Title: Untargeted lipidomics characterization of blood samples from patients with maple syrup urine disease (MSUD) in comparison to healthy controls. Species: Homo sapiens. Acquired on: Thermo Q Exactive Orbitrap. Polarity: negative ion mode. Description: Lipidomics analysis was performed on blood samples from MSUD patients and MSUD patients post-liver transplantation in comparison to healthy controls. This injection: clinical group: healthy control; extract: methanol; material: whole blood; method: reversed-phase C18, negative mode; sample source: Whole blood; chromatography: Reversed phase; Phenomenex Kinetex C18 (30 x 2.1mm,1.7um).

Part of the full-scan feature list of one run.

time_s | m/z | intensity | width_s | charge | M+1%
12 | 313.0532 | 5.2e7 | 4 | 1 | 19
12 | 329.0307 | 3.9e7 | 4 | 1 | 12
12 | 306.0769 | 2.9e7 | 4 | 1 | 11
12 | 347.0403 | 1.5e7 | 4 | 1 | 10
12 | 611.1452 | 1.3e7 | 4 | 1 | 26
12 | 351.0117 | 1.1e7 | 4 | - | -
12 | 348.0012 | 1.0e7 | 4 | - | -
12 | 335.0353 | 1.0e7 | 4 | 1 | 19
12 | 164.0106 | 9.7e6 | 4 | 2 | 12
12 | 343.9953 | 5.4e6 | 4 | - | -
12 | 305.0691 | 3.9e6 | 4 | 2 | 24
12 | 352.9973 | 2.8e6 | 4 | - | -
12 | 347.0036 | 2.7e6 | 4 | - | -
12 | 633.1278 | 2.6e6 | 4 | 1 | 25
12 | 346.0563 | 2.3e6 | 4 | - | -
12 | 649.0995 | 2.1e6 | 4 | - | -
12 | 354.9942 | 1.7e6 | 4 | - | -
12 | 369.9832 | 1.3e6 | 4 | - | -
12 | 135.0288 | 1.2e6 | 4 | - | -
12 | 356.9929 | 1.0e6 | 4 | - | -
12 | 368.9849 | 9.4e5 | 4 | - | -
12 | 272.0892 | 7.3e5 | 4 | - | -
12 | 426.0229 | 6.5e5 | 6 | - | -
12 | 338.9891 | 6.3e5 | 6 | - | -
12 | 655.1102 | 4.9e5 | 5 | - | -
13 | 215.0326 | 7.2e7 | 4 | 1 | 7
13 | 195.0504 | 1.2e7 | 4 | - | -
13 | 179.0555 | 7.6e6 | 6 | - | -
13 | 156.0218 | 5.6e6 | 5 | - | -
13 | 146.0448 | 4.1e6 | 4 | - | -
13 | 145.0609 | 4.0e6 | 4 | - | -
13 | 366.9867 | 3.6e6 | 5 | - | -
13 | 191.0555 | 2.9e6 | 5 | - | -
13 | 132.0290 | 2.0e6 | 4 | - | -
13 | 165.0396 | 1.9e6 | 4 | - | -
13 | 187.0065 | 1.8e6 | 5 | - | -
13 | 128.0341 | 1.4e6 | 4 | - | -
13 | 344.0330 | 1.3e6 | 4 | - | -
13 | 147.0288 | 9.5e5 | 4 | - | -
13 | 433.0136 | 8.4e5 | 6 | - | -
